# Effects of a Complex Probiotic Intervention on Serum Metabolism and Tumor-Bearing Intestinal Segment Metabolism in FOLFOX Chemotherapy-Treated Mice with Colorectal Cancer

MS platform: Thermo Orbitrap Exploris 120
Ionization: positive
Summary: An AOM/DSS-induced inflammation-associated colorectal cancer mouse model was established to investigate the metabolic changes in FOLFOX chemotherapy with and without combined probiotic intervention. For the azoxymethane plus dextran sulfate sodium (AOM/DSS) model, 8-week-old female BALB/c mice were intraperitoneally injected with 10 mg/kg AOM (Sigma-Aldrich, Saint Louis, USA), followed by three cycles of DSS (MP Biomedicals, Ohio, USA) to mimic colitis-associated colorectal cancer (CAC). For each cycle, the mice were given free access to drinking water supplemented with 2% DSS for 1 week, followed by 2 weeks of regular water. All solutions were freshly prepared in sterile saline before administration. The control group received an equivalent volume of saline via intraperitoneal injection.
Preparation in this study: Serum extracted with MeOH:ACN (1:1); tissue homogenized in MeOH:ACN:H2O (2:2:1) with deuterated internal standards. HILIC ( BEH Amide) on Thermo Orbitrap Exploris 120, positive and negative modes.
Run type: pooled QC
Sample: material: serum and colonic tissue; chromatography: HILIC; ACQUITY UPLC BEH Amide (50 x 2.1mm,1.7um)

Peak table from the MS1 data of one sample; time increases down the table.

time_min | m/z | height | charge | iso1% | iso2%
1.15 | 222.097 | 4.1e5 | - | - | -
1.15 | 656.069 | 3.6e5 | - | - | -
1.18 | 138.043 | 2.2e6 | - | - | -
1.19 | 257.113 | 3.5e5 | - | - | -
1.19 | 870.078 | 2.3e5 | - | - | -
1.20 | 210.134 | 9.5e5 | - | - | -
1.20 | 260.053 | 3.0e5 | - | - | -
1.20 | 821.070 | 2.9e5 | - | - | -
1.21 | 529.338 | 2.4e6 | 1 | 35 | 6
1.21 | 1192.092 | 8.1e5 | - | - | -
1.21 | 178.072 | 4.9e5 | - | - | -
1.21 | 551.320 | 3.5e5 | 1 | 34 | -
1.21 | 244.079 | 3.3e5 | - | - | -
1.21 | 168.051 | 2.9e5 | - | - | -
1.21 | 1188.096 | 2.6e5 | - | - | -
1.22 | 1194.089 | 9.0e5 | 1 | 22 | 89
1.22 | 636.423 | 6.4e5 | 1 | 43 | -
1.22 | 1190.095 | 5.2e5 | 1 | 24 | -
1.22 | 704.579 | 5.1e5 | - | - | -
1.22 | 227.125 | 4.7e5 | - | - | -
1.22 | 200.078 | 4.6e5 | - | - | -
1.22 | 466.389 | 3.9e5 | - | - | -
1.22 | 596.334 | 3.2e5 | - | - | -
1.22 | 251.101 | 2.5e5 | - | - | -
1.22 | 175.998 | 2.4e5 | - | - | -
1.23 | 119.035 | 1.6e6 | 1 | 10 | -
1.23 | 115.063 | 6.2e5 | - | - | -
1.23 | 648.423 | 4.5e5 | 1 | 29 | -
1.23 | 652.337 | 3.7e5 | - | - | -
1.23 | 160.061 | 3.7e5 | - | - | -
1.23 | 540.446 | 3.2e5 | 1 | 29 | -
1.23 | 212.957 | 2.9e5 | - | - | -
1.23 | 567.142 | 2.6e5 | - | - | -
1.23 | 566.381 | 2.6e5 | - | - | -
1.23 | 510.451 | 2.5e5 | - | - | -
1.23 | 409.198 | 2.5e5 | - | - | -
1.23 | 211.996 | 2.2e5 | - | - | -
1.24 | 311.040 | 9.8e5 | 1 | 16 | -
1.24 | 154.073 | 6.1e5 | - | - | -
1.24 | 1198.082 | 5.4e5 | - | - | -
1.24 | 181.009 | 5.1e5 | - | - | -
1.24 | 196.984 | 4.6e5 | - | - | -
1.24 | 110.035 | 4.2e5 | - | - | -
1.24 | 227.970 | 4.1e5 | - | - | -
1.24 | 552.269 | 3.8e5 | - | - | -
1.24 | 160.024 | 2.5e5 | - | - | -
1.25 | 404.142 | 2.9e6 | 1 | 16 | -
1.26 | 137.062 | 8.1e5 | - | - | -
1.26 | 286.080 | 4.4e5 | - | - | -
1.28 | 137.054 | 2.3e6 | - | - | -
1.28 | 248.124 | 8.4e5 | - | - | -
1.28 | 137.026 | 5.3e5 | - | - | -
1.28 | 137.017 | 3.3e5 | - | - | -
1.28 | 243.944 | 2.3e5 | - | - | -
1.33 | 180.032 | 2.0e6 | - | - | -
1.33 | 554.056 | 5.3e5 | - | - | -
1.33 | 337.237 | 2.6e5 | - | - | -
1.34 | 572.334 | 1.6e6 | 1 | 34 | -
1.34 | 733.996 | 8.5e5 | - | - | -
1.34 | 731.999 | 8.5e5 | - | - | -
1.34 | 735.993 | 7.8e5 | - | - | -
1.34 | 743.094 | 7.1e5 | - | - | -
1.34 | 258.108 | 7.0e5 | - | - | -
1.34 | 261.088 | 7.0e5 | - | - | -
1.34 | 739.100 | 6.1e5 | - | - | -
1.34 | 741.098 | 6.1e5 | - | - | -
1.34 | 737.989 | 4.7e5 | - | - | -
1.34 | 756.553 | 4.0e5 | - | - | -
1.34 | 718.021 | 3.9e5 | - | - | -
1.34 | 745.092 | 3.8e5 | - | - | -
1.34 | 716.024 | 3.8e5 | - | - | -
1.34 | 737.103 | 3.7e5 | - | - | -
1.34 | 720.018 | 3.4e5 | - | - | -
1.34 | 394.147 | 3.0e5 | - | - | -
1.34 | 143.082 | 3.0e5 | - | - | -
1.34 | 183.100 | 2.9e5 | - | - | -
1.34 | 506.420 | 2.7e5 | - | - | -
1.35 | 331.205 | 1.8e6 | 1 | 19 | -
1.35 | 482.421 | 1.7e6 | 1 | 33 | -
1.35 | 558.319 | 1.5e6 | 1 | 31 | -
1.35 | 240.232 | 9.0e5 | 1 | 14 | -
1.35 | 504.404 | 7.8e5 | 1 | 34 | -
1.35 | 120.055 | 6.3e5 | - | - | -
1.35 | 556.302 | 6.2e5 | 1 | 30 | -
1.35 | 550.350 | 6.0e5 | 1 | 32 | -
1.35 | 181.009 | 4.8e5 | - | - | -
1.35 | 286.080 | 4.0e5 | - | - | -
1.35 | 415.208 | 3.8e5 | - | - | -
1.35 | 240.095 | 3.7e5 | - | - | -
1.35 | 218.113 | 3.5e5 | - | - | -
1.35 | 256.069 | 3.4e5 | - | - | -
1.35 | 156.984 | 3.3e5 | - | - | -
1.35 | 569.246 | 3.0e5 | - | - | -
1.35 | 220.096 | 2.9e5 | - | - | -
1.35 | 634.407 | 2.9e5 | - | - | -
1.35 | 574.348 | 2.7e5 | - | - | -
1.35 | 212.957 | 2.6e5 | - | - | -
1.35 | 508.435 | 2.4e5 | - | - | -
1.35 | 749.531 | 2.3e5 | - | - | -
1.36 | 552.269 | 1.2e6 | - | - | -
1.36 | 162.066 | 9.1e5 | - | - | -
1.36 | 297.126 | 7.8e5 | - | - | -
1.36 | 576.269 | 5.5e5 | 1 | 32 | -
1.36 | 548.334 | 5.0e5 | 1 | 32 | -
1.36 | 592.243 | 4.7e5 | 1 | 34 | -
1.36 | 196.983 | 3.9e5 | - | - | -
1.36 | 484.436 | 2.3e5 | - | - | -
1.38 | 652.337 | 2.7e6 | 1 | 37 | 10
1.38 | 139.050 | 1.9e6 | - | - | -
1.38 | 241.129 | 6.0e5 | - | - | -
1.38 | 674.319 | 4.9e5 | 1 | 35 | -
1.38 | 121.039 | 3.8e5 | - | - | -
1.38 | 690.293 | 2.5e5 | - | - | -
1.38 | 552.366 | 2.5e5 | - | - | -
1.39 | 516.298 | 1.6e6 | 1 | 26 | -
1.39 | 538.281 | 1.4e6 | 1 | 27 | -
1.39 | 554.255 | 1.2e6 | 1 | 26 | 12
1.39 | 472.342 | 1.2e6 | - | - | -
1.39 | 561.356 | 1.2e6 | 1 | 31 | -
1.39 | 480.277 | 1.1e6 | 1 | 30 | -
1.39 | 498.288 | 8.2e5 | 1 | 29 | -
1.39 | 128.143 | 7.2e5 | - | - | -
1.39 | 620.392 | 5.3e5 | 1 | 39 | -
1.39 | 352.165 | 4.7e5 | - | - | -
1.39 | 170.092 | 3.4e5 | - | - | -
1.39 | 832.582 | 3.1e5 | - | - | -
1.39 | 341.243 | 2.8e5 | - | - | -
1.39 | 464.373 | 2.4e5 | - | - | -
1.40 | 456.405 | 3.4e6 | 1 | 30 | 5
1.40 | 480.404 | 1.9e6 | 1 | 32 | -
1.40 | 258.144 | 1.9e6 | 1 | 12 | -
1.40 | 568.243 | 9.3e5 | - | - | -
1.40 | 478.389 | 8.8e5 | 1 | 41 | -
1.40 | 416.300 | 5.0e5 | 1 | 24 | -
1.40 | 302.088 | 4.4e5 | - | - | -
1.40 | 330.111 | 4.3e5 | - | - | -
1.40 | 576.237 | 3.4e5 | - | - | -
1.40 | 227.139 | 3.0e5 | - | - | -
1.40 | 583.339 | 2.9e5 | - | - | -
1.41 | 476.373 | 3.1e6 | 1 | 32 | -
1.41 | 226.082 | 2.7e6 | 1 | 8 | -
1.41 | 362.120 | 5.9e5 | - | - | -
1.41 | 514.283 | 5.8e5 | 1 | 37 | -
1.41 | 524.334 | 4.6e5 | - | - | -
1.41 | 650.321 | 4.0e5 | 1 | 35 | -
1.41 | 552.239 | 3.8e5 | - | - | -
1.41 | 602.272 | 3.6e5 | 1 | 41 | -
1.41 | 553.273 | 3.5e5 | - | - | -
1.41 | 536.265 | 3.5e5 | - | - | -
1.41 | 253.093 | 3.5e5 | - | - | -
1.42 | 531.310 | 1.6e6 | 1 | 28 | -
1.42 | 291.049 | 1.3e6 | 1 | 10 | -
1.42 | 296.100 | 4.9e5 | - | - | -
1.42 | 409.198 | 4.7e5 | 1 | 28 | -
1.42 | 264.038 | 4.4e5 | - | - | -
1.42 | 248.064 | 3.4e5 | - | - | -
1.42 | 162.058 | 3.3e5 | - | - | -
1.42 | 127.123 | 3.0e5 | - | - | -
1.42 | 752.557 | 2.5e5 | - | - | -
1.43 | 508.303 | 2.3e6 | 1 | 30 | 7
1.43 | 473.345 | 4.2e5 | - | - | -
1.43 | 393.224 | 4.2e5 | - | - | -
1.44 | 275.075 | 6.5e5 | - | - | -
1.44 | 257.124 | 5.7e5 | - | - | -
1.44 | 474.358 | 5.2e5 | - | - | -
1.44 | 804.551 | 3.3e5 | 1 | 48 | -
1.45 | 724.527 | 5.6e5 | 1 | 41 | -
1.45 | 750.542 | 3.8e5 | 1 | 47 | -
1.45 | 438.358 | 3.4e5 | 1 | 35 | -
1.45 | 280.126 | 3.1e5 | - | - | -
1.45 | 528.270 | 2.5e5 | - | - | -
1.45 | 337.085 | 2.3e5 | - | - | -
1.45 | 311.132 | 2.3e5 | - | - | -
1.46 | 622.407 | 1.6e6 | 1 | 36 | -
1.46 | 440.373 | 9.2e5 | 1 | 30 | -
1.46 | 578.271 | 7.2e5 | 1 | 29 | -
1.46 | 334.100 | 6.7e5 | - | - | -
1.46 | 442.389 | 5.7e5 | 1 | 27 | -
1.46 | 317.189 | 5.0e5 | - | - | -
1.46 | 780.551 | 4.5e5 | 1 | 55 | -
1.46 | 289.150 | 4.5e5 | - | - | -
1.46 | 156.040 | 4.4e5 | - | - | -
1.46 | 748.527 | 4.3e5 | - | - | -
1.46 | 236.018 | 3.1e5 | - | - | -
1.46 | 331.161 | 3.1e5 | - | - | -
1.46 | 220.044 | 3.0e5 | - | - | -
1.46 | 454.273 | 2.9e5 | - | - | -
1.46 | 820.525 | 2.8e5 | 1 | 56 | -
1.46 | 97.039 | 2.8e5 | - | - | -
1.46 | 327.106 | 2.5e5 | - | - | -
1.47 | 83.060 | 2.4e6 | - | - | -
1.47 | 506.287 | 9.3e5 | 1 | 32 | -
1.47 | 482.288 | 6.4e5 | 1 | 33 | -
1.47 | 264.053 | 5.0e5 | - | - | -
1.47 | 140.118 | 4.8e5 | - | - | -
1.47 | 369.116 | 4.4e5 | - | - | -
1.47 | 87.055 | 4.2e5 | - | - | -
1.47 | 190.050 | 4.2e5 | - | - | -
1.47 | 231.058 | 3.9e5 | - | - | -
1.47 | 353.143 | 3.9e5 | - | - | -
1.47 | 112.896 | 3.3e5 | - | - | -
1.47 | 306.964 | 3.2e5 | - | - | -
1.47 | 269.009 | 2.9e5 | - | - | -
1.47 | 361.991 | 2.7e5 | - | - | -
1.47 | 75.055 | 2.4e5 | - | - | -
1.49 | 470.326 | 4.5e5 | 1 | 32 | -
1.49 | 96.922 | 4.1e5 | - | - | -
1.49 | 365.134 | 4.1e5 | - | - | -
1.49 | 381.224 | 3.5e5 | - | - | -
1.49 | 494.361 | 3.1e5 | - | - | -
1.49 | 113.046 | 3.1e5 | - | - | -
1.49 | 341.122 | 3.0e5 | - | - | -
1.49 | 325.148 | 2.6e5 | - | - | -
1.49 | 303.166 | 2.5e5 | - | - | -
1.49 | 764.522 | 2.4e5 | 1 | 51 | -
1.49 | 317.153 | 2.3e5 | - | - | -
1.50 | 86.060 | 5.4e5 | - | - | -
1.50 | 125.071 | 4.1e5 | - | - | -
1.50 | 74.060 | 3.9e5 | - | - | -
1.50 | 796.524 | 3.2e5 | 1 | 51 | -
1.50 | 798.538 | 3.2e5 | 1 | 45 | -
1.50 | 80.948 | 2.9e5 | - | - | -
1.50 | 105.066 | 2.6e5 | - | - | -
1.52 | 164.056 | 1.2e6 | - | - | -
1.52 | 122.081 | 5.6e5 | - | - | -
1.53 | 594.376 | 2.1e6 | - | - | -
1.53 | 126.066 | 5.6e5 | - | - | -
1.53 | 538.350 | 4.1e5 | 1 | 32 | -
1.53 | 240.068 | 3.0e5 | - | - | -
1.53 | 616.360 | 2.3e5 | 1 | 44 | -
1.54 | 446.326 | 8.7e5 | 1 | 30 | -
1.55 | 155.054 | 3.4e6 | - | - | -
1.55 | 265.154 | 2.8e6 | 1 | 18 | -
1.55 | 414.357 | 2.7e6 | 1 | 26 | -
1.55 | 171.028 | 1.3e6 | - | - | -
1.55 | 480.276 | 1.2e6 | 1 | 26 | -
1.55 | 412.342 | 9.6e5 | 1 | 25 | -
1.55 | 271.092 | 8.5e5 | - | - | -
1.55 | 554.254 | 6.9e5 | 1 | 26 | -
1.55 | 90.066 | 4.9e5 | - | - | -
1.55 | 561.356 | 4.0e5 | 1 | 32 | -
1.55 | 376.189 | 3.7e5 | - | - | -
1.56 | 533.325 | 2.2e6 | 1 | 33 | 7
1.56 | 516.299 | 9.3e5 | 1 | 30 | -
1.56 | 608.392 | 8.7e5 | 1 | 33 | -
1.56 | 538.280 | 8.1e5 | 1 | 27 | -
1.56 | 595.380 | 6.5e5 | 1 | 23 | -
1.56 | 421.246 | 5.1e5 | - | - | -
1.56 | 185.963 | 4.8e5 | - | - | -
1.56 | 201.937 | 4.7e5 | - | - | -
1.56 | 143.995 | 4.0e5 | - | - | -
1.56 | 123.988 | 3.8e5 | - | - | -
1.56 | 216.098 | 2.9e5 | - | - | -
1.56 | 657.290 | 2.6e5 | - | - | -
1.56 | 468.345 | 2.5e5 | - | - | -
1.56 | 478.330 | 2.3e5 | - | - | -
1.57 | 263.142 | 2.7e6 | 1 | 10 | 4
1.57 | 235.111 | 3.0e5 | - | - | -
1.59 | 336.101 | 1.6e6 | 1 | 19 | -
1.59 | 422.326 | 1.0e6 | 1 | 25 | -
1.59 | 210.079 | 4.0e5 | - | - | -
1.59 | 196.083 | 3.3e5 | - | - | -
1.60 | 807.636 | 8.0e5 | 1 | 59 | -
1.60 | 318.181 | 7.2e5 | 1 | 18 | -
1.60 | 245.034 | 2.6e5 | - | - | -
1.61 | 225.090 | 1.8e6 | - | - | -
1.61 | 182.048 | 7.1e5 | - | - | -
1.61 | 180.088 | 6.8e5 | - | - | -
1.61 | 90.055 | 4.0e5 | - | - | -
1.61 | 186.112 | 3.7e5 | - | - | -
1.61 | 350.086 | 3.4e5 | - | - | -
1.61 | 244.129 | 2.8e5 | - | - | -
1.61 | 229.060 | 2.4e5 | - | - | -
1.61 | 357.347 | 2.4e5 | - | - | -
1.61 | 678.434 | 2.3e5 | - | - | -
1.62 | 136.062 | 2.5e6 | - | - | -
1.62 | 312.130 | 2.3e6 | 1 | 13 | -
1.62 | 835.665 | 1.0e6 | 1 | 50 | 16
1.62 | 851.638 | 7.2e5 | 1 | 50 | 17
1.62 | 799.668 | 6.4e5 | 1 | 58 | 18
1.62 | 805.620 | 3.5e5 | 1 | 49 | -
1.62 | 90.410 | 3.2e5 | - | - | -
1.62 | 452.314 | 3.1e5 | - | - | -
1.62 | 219.076 | 2.9e5 | - | - | -
1.63 | 108.055 | 2.0e6 | - | - | -
1.63 | 833.650 | 1.5e6 | 1 | 57 | -
1.63 | 580.360 | 1.2e6 | 1 | 30 | -
1.63 | 849.624 | 1.1e6 | 1 | 46 | -
1.63 | 394.295 | 7.8e5 | 1 | 24 | -
1.63 | 90.186 | 6.5e5 | - | - | -
1.63 | 227.114 | 5.8e5 | - | - | -
1.63 | 165.065 | 4.7e5 | - | - | -
1.63 | 384.310 | 4.4e5 | 1 | 25 | -
1.63 | 113.071 | 3.3e5 | - | - | -
1.63 | 590.454 | 3.2e5 | 1 | 32 | -
1.63 | 831.634 | 3.1e5 | 1 | 68 | -
1.63 | 744.551 | 3.1e5 | - | - | -
1.63 | 90.297 | 3.0e5 | - | - | -
1.63 | 823.606 | 2.7e5 | - | - | -
1.63 | 847.608 | 2.5e5 | 1 | 48 | -
1.63 | 123.940 | 2.5e5 | - | - | -
1.63 | 408.214 | 2.4e5 | - | - | -
1.64 | 785.652 | 3.2e6 | 1 | 52 | 19
1.64 | 396.311 | 1.4e6 | 1 | 27 | -
1.64 | 118.032 | 1.0e6 | - | - | -
1.64 | 293.059 | 1.0e6 | 1 | 16 | -
1.64 | 163.050 | 8.6e5 | - | - | -
1.64 | 335.127 | 7.7e5 | - | - | -
1.64 | 464.386 | 7.5e5 | 1 | 30 | -
1.64 | 286.089 | 6.7e5 | - | - | -
1.64 | 380.185 | 6.3e5 | - | - | -
1.64 | 124.024 | 6.1e5 | - | - | -
1.64 | 302.063 | 6.0e5 | - | - | -
1.64 | 99.055 | 4.7e5 | - | - | -
1.64 | 184.003 | 4.3e5 | - | - | -
1.64 | 797.654 | 3.1e5 | 1 | 47 | -
1.64 | 650.402 | 2.8e5 | - | - | -
1.64 | 100.039 | 2.4e5 | - | - | -
1.64 | 440.337 | 2.3e5 | - | - | -
1.65 | 781.621 | 4.6e5 | 1 | 51 | -
1.65 | 88.050 | 4.3e5 | - | - | -
1.65 | 107.967 | 2.8e5 | - | - | -
1.66 | 783.637 | 3.1e6 | 1 | 55 | -
1.66 | 166.072 | 3.0e6 | 1 | 6 | -
1.66 | 336.070 | 6.0e5 | - | - | -
1.66 | 281.098 | 5.0e5 | - | - | -
1.66 | 779.605 | 4.3e5 | 1 | 65 | -
1.66 | 320.096 | 3.5e5 | - | - | -
1.66 | 187.053 | 3.1e5 | - | - | -
1.66 | 416.300 | 2.9e5 | - | - | -
1.66 | 89.034 | 2.6e5 | - | - | -
1.66 | 199.107 | 2.5e5 | - | - | -
1.66 | 391.176 | 2.3e5 | - | - | -
1.67 | 392.279 | 1.0e6 | 1 | 24 | -
1.67 | 259.103 | 8.4e5 | - | - | -
1.67 | 132.102 | 7.7e5 | - | - | -
1.67 | 102.091 | 5.0e5 | - | - | -
1.67 | 88.076 | 4.1e5 | - | - | -
1.67 | 755.606 | 3.9e5 | 1 | 44 | -
1.67 | 638.438 | 3.7e5 | - | - | -
1.67 | 795.575 | 3.3e5 | 1 | 66 | -
1.67 | 418.316 | 3.3e5 | - | - | -
1.69 | 358.295 | 9.4e5 | 1 | 20 | -
1.69 | 205.060 | 8.1e5 | - | - | -
1.69 | 562.422 | 7.7e5 | 1 | 29 | -
1.69 | 115.086 | 6.8e5 | - | - | -
1.69 | 336.138 | 4.4e5 | - | - | -
1.69 | 415.291 | 3.8e5 | - | - | -
1.69 | 129.102 | 2.5e5 | - | - | -
1.69 | 242.113 | 2.4e5 | - | - | -
1.70 | 548.407 | 1.5e6 | 1 | 35 | -
1.70 | 77.951 | 1.4e6 | - | - | -
1.70 | 78.398 | 1.3e6 | - | - | -
1.70 | 751.572 | 1.0e6 | 1 | 48 | -
1.70 | 753.589 | 9.7e5 | 1 | 40 | -
1.70 | 769.561 | 7.4e5 | 1 | 44 | 16
1.70 | 743.605 | 6.7e5 | 1 | 41 | -
1.70 | 436.355 | 4.4e5 | - | - | -
1.70 | 826.506 | 4.3e5 | - | - | -
1.70 | 745.622 | 3.0e5 | - | - | -
1.70 | 810.530 | 2.6e5 | - | - | -
1.70 | 168.025 | 2.6e5 | - | - | -
1.71 | 140.002 | 2.5e6 | - | - | -
1.71 | 329.149 | 2.4e6 | 1 | 23 | -
1.71 | 379.295 | 1.2e6 | 1 | 26 | -
1.71 | 81.066 | 1.1e6 | - | - | -
1.71 | 767.545 | 9.4e5 | 1 | 62 | -
1.71 | 183.061 | 9.3e5 | - | - | -
1.71 | 81.290 | 7.4e5 | - | - | -
1.71 | 142.035 | 7.2e5 | - | - | -
1.71 | 329.316 | 6.0e5 | - | - | -
1.71 | 536.406 | 6.0e5 | 1 | 37 | -
1.71 | 988.654 | 4.9e5 | 1 | 63 | -
1.71 | 81.178 | 4.9e5 | - | - | -
1.71 | 546.390 | 4.3e5 | - | - | -
1.71 | 726.056 | 3.9e5 | - | - | -
1.71 | 233.059 | 3.4e5 | - | - | -
1.71 | 81.401 | 3.2e5 | - | - | -
1.71 | 560.405 | 2.8e5 | - | - | -
1.72 | 264.107 | 2.8e6 | 1 | 11 | -
1.72 | 534.392 | 2.3e6 | 1 | 25 | -
1.72 | 739.513 | 1.2e6 | 1 | 40 | -
1.72 | 715.573 | 1.0e6 | 1 | 36 | -
1.72 | 714.560 | 9.7e5 | 2 | 114 | -
1.72 | 368.279 | 9.2e5 | 1 | 28 | -
1.72 | 80.618 | 6.3e5 | - | - | -
1.72 | 104.992 | 4.9e5 | - | - | -
1.72 | 152.056 | 4.9e5 | - | - | -
1.72 | 82.393 | 4.7e5 | - | - | -
1.72 | 522.392 | 4.6e5 | - | - | -
1.72 | 1065.849 | 4.6e5 | 2 | 108 | -
1.72 | 302.214 | 4.4e5 | - | - | -
1.72 | 356.279 | 3.3e5 | - | - | -
1.72 | 596.372 | 3.3e5 | - | - | -
1.72 | 610.325 | 3.0e5 | - | - | -
1.72 | 713.554 | 2.9e5 | - | - | -
1.72 | 391.777 | 2.8e5 | - | - | -
1.72 | 80.729 | 2.8e5 | - | - | -
1.72 | 1077.339 | 2.7e5 | 2 | 104 | -
1.72 | 1004.626 | 2.5e5 | - | - | -
